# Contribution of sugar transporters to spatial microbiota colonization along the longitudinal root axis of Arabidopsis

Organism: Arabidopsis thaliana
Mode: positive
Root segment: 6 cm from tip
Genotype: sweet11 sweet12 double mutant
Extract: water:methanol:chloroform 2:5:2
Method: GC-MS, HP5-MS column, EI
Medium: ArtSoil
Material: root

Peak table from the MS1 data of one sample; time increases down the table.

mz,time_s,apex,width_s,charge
237.0,519,3.5e3,2,-
96.0,519,2.6e3,4,-
93.0,519,2.2e3,2,-
295.0,519,1.9e3,2,-
98.0,519,1.9e3,3,-
92.0,519,1.6e3,2,-
215.0,519,1.3e3,2,-
143.0,520,2.8e3,2,-
94.9,520,1.5e3,2,-
111.0,520,1.7e3,2,-
238.0,522,2.1e3,2,-
254.1,522,2.6e3,2,-
224.0,522,3.1e3,2,-
175.0,522,1.4e3,2,-
286.0,522,1.6e3,1,-
146.1,523,5.5e3,1,-
144.0,523,2.4e3,2,-
129.0,524,5.4e3,2,-
101.0,524,5.0e3,2,-
116.0,524,3.1e3,2,-
71.0,524,2.8e3,2,-
85.1,524,2.5e3,2,-
172.0,524,1.5e3,3,-
164.9,525,2.6e3,2,-
120.9,525,2.1e3,2,-
163.0,525,5.1e3,2,1
136.9,525,4.2e3,2,1
171.0,525,5.5e3,2,-
198.0,526,5.0e3,1,-
83.0,526,1.8e3,2,-
211.0,527,4.3e3,2,-
68.0,527,2.1e3,2,-
236.0,527,1.6e3,2,1
265.0,527,1.4e3,1,1
71.0,527,2.8e3,3,-
341.0,528,2.7e3,2,-
429.0,528,1.4e3,2,1
231.1,529,6.2e3,2,-
232.1,529,1.8e3,1,-
155.0,529,1.4e3,2,-
136.0,530,6.8e3,2,1
106.0,530,4.5e3,2,-
326.0,530,1.6e3,1,-
71.1,531,3.8e3,2,-
173.0,531,1.6e3,2,-
221.0,531,1.5e3,2,-
129.0,532,2.4e3,3,-
101.0,532,2.1e3,4,-
117.1,532,9.9e3,2,-
220.1,532,4.3e3,1,-
146.1,532,4.3e3,1,-
132.0,532,3.2e3,2,-
260.1,532,2.1e3,1,-
118.0,532,2.0e3,2,-
128.0,532,1.6e3,4,-
114.0,532,1.6e3,2,-
100.0,532,7.8e3,3,-
170.0,532,1.8e3,2,-
210.9,532,1.3e3,2,1
85.0,533,2.5e3,4,-
87.0,533,1.4e3,4,-
116.0,533,3.6e3,2,-
86.0,533,2.0e3,4,-
157.0,533,1.7e3,2,-
98.0,533,1.5e3,3,-
108.6,534,2.1e3,2,-
68.1,534,1.4e3,2,-
99.0,534,1.4e3,5,-
216.1,534,7.3e3,2,-
108.3,534,2.4e3,2,-
217.1,534,2.1e3,3,-
140.0,535,1.5e3,2,-
341.0,535,2.8e3,1,1
160.0,536,1.8e3,2,1
156.1,536,2.7e3,2,-
84.0,536,1.7e3,2,-
85.1,536,2.6e3,2,-
117.0,540,6.1e3,2,-
203.0,540,1.5e3,2,-
112.0,540,2.2e3,2,-
162.0,540,1.5e3,2,-
256.0,540,1.9e3,1,1
217.0,541,1.7e3,2,-
101.0,541,1.3e3,4,-
86.0,541,6.3e3,1,-
276.1,541,3.6e3,2,1
66.1,541,2.6e3,1,-
100.0,541,4.1e3,2,-
133.0,541,5.4e3,3,-
84.0,542,1.3e3,4,-
218.0,542,1.4e3,2,-
74.0,542,4.8e3,3,-
172.0,542,4.7e3,1,-
129.0,542,3.3e3,2,-
173.0,542,3.0e3,1,-
116.0,542,2.5e3,2,-
111.0,542,1.6e3,2,-
61.0,542,1.8e3,3,-
183.0,543,4.2e3,1,-
156.1,543,2.2e3,2,-
